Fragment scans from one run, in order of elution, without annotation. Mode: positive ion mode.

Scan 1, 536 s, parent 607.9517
115.112|0.22, 117.092|0.25, 173.155|0.40, 175.132|0.09, 231.194|0.24, 269.717|0.16, 298.741|0.11, 301.724|0.12, 330.243|0.13, 337.111|0.11, 365.144|0.12, 371.243|0.11, 372.244|0.09, 443.855|0.11, 597.956|1.00, 598.461|0.70, 598.954|0.28, 600.431|0.36, 600.941|0.21, 601.429|0.14, 605.458|0.11, 605.957|0.14

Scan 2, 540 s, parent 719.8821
115.111|0.30, 117.089|0.32, 157.109|0.14, 173.155|0.41, 175.136|0.23, 233.171|0.31, 270.213|0.14, 272.197|0.19, 338.734|0.14, 423.326|0.14, 457.798|0.17, 487.336|0.22, 607.555|0.16, 713.544|0.14, 714.215|0.23, 714.535|0.33, 714.865|0.20, 714.963|0.14, 716.187|0.17, 716.514|0.24, 717.895|0.14, 719.875|1.00

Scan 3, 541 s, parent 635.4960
173.153|0.11, 175.132|0.11, 214.177|0.05, 231.191|0.08, 232.196|0.05, 285.878|0.06, 289.237|0.08, 291.211|0.05, 298.736|0.13, 301.913|0.06, 327.760|0.08, 331.234|0.04, 374.941|0.05, 415.833|0.05, 429.281|0.05, 561.910|0.05, 626.974|0.09, 627.472|0.20, 627.990|0.07, 633.417|0.05, 633.483|0.05, 635.487|1.00

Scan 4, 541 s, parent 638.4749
115.070|0.09, 115.112|0.12, 173.153|0.29, 175.136|0.12, 231.192|0.12, 298.738|0.10, 371.240|0.13, 608.952|0.09, 621.411|0.09, 626.980|0.30, 627.480|0.13, 627.976|0.17, 629.458|0.10, 629.956|0.18, 630.491|0.10, 631.425|0.10, 632.504|0.09, 635.487|1.00, 635.988|0.83, 636.105|0.09, 636.489|0.40, 638.469|0.57

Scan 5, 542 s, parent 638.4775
115.111|0.08, 117.091|0.06, 173.154|0.19, 175.132|0.09, 176.134|0.05, 233.173|0.06, 241.195|0.07, 271.210|0.06, 298.737|0.05, 327.760|0.05, 373.035|0.05, 503.361|0.05, 626.976|0.23, 627.475|0.18, 627.975|0.11, 629.449|0.05, 629.951|0.05, 630.458|0.07, 635.488|1.00, 635.989|0.75, 636.490|0.39, 636.769|0.05

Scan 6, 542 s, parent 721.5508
115.113|0.27, 117.090|0.38, 146.104|0.21, 173.156|0.64, 174.160|0.25, 231.191|0.45, 233.173|0.33, 259.916|0.20, 272.193|0.19, 298.750|0.19, 307.743|0.22, 311.224|0.43, 437.332|0.22, 621.443|0.19, 640.943|0.26, 714.186|0.56, 714.553|0.21, 714.915|0.19, 715.203|0.36, 716.537|0.19, 719.881|1.00, 720.038|0.27

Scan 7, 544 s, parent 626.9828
115.113|0.10, 117.091|0.12, 173.154|0.51, 175.134|0.17, 231.196|0.29, 232.201|0.15, 233.180|0.11, 269.721|0.16, 270.219|0.13, 291.218|0.10, 298.738|0.16, 327.248|0.09, 327.759|0.24, 328.260|0.14, 347.286|0.10, 356.786|0.20, 357.289|0.16, 385.799|0.09, 405.323|0.09, 447.288|0.09, 472.880|0.10, 626.975|1.00

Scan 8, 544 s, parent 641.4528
115.113|0.07, 117.090|0.03, 159.137|0.03, 173.157|0.06, 203.170|0.03, 231.199|0.03, 243.173|0.05, 255.154|0.03, 272.202|0.03, 301.722|0.03, 312.222|0.03, 330.743|0.03, 387.272|0.03, 602.429|0.03, 629.446|0.08, 629.947|0.09, 630.459|0.09, 637.967|1.00, 638.469|0.98, 638.971|0.87, 639.467|0.24, 641.450|0.24

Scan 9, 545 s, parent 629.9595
115.112|0.34, 117.090|0.15, 173.153|0.64, 174.158|0.14, 185.135|0.12, 214.154|0.14, 231.195|0.24, 232.198|0.12, 233.177|0.17, 269.720|0.27, 272.695|0.11, 290.245|0.11, 298.740|0.35, 299.238|0.18, 327.762|0.22, 347.279|0.16, 356.789|0.17, 626.491|0.13, 626.979|1.00, 627.481|0.59, 627.980|0.59, 629.955|0.36

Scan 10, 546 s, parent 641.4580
115.111|0.03, 117.093|0.02, 173.154|0.06, 185.134|0.02, 214.158|0.03, 231.195|0.02, 243.176|0.02, 251.185|0.01, 301.216|0.02, 311.216|0.01, 330.738|0.02, 371.240|0.02, 430.287|0.02, 563.380|0.01, 629.445|0.05, 629.949|0.05, 630.459|0.04, 637.441|0.01, 637.968|0.54, 638.469|1.00, 638.970|0.36, 639.473|0.16

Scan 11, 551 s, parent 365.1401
129.988|0.02, 163.071|0.02, 243.096|0.03, 365.137|1.00

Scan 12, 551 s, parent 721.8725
115.112|0.16, 117.092|0.22, 173.154|0.78, 175.136|0.20, 214.160|0.09, 231.191|0.10, 233.176|0.10, 241.204|0.08, 272.192|0.09, 289.237|0.08, 340.941|0.08, 342.216|0.08, 445.312|0.13, 577.524|0.09, 714.185|0.10, 714.534|0.18, 714.866|0.16, 715.859|0.13, 716.172|0.20, 719.885|0.77, 720.215|1.00, 721.867|0.89

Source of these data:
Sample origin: Homo sapiens
Mass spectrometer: maXis
Sample: material: skin swab
Dataset: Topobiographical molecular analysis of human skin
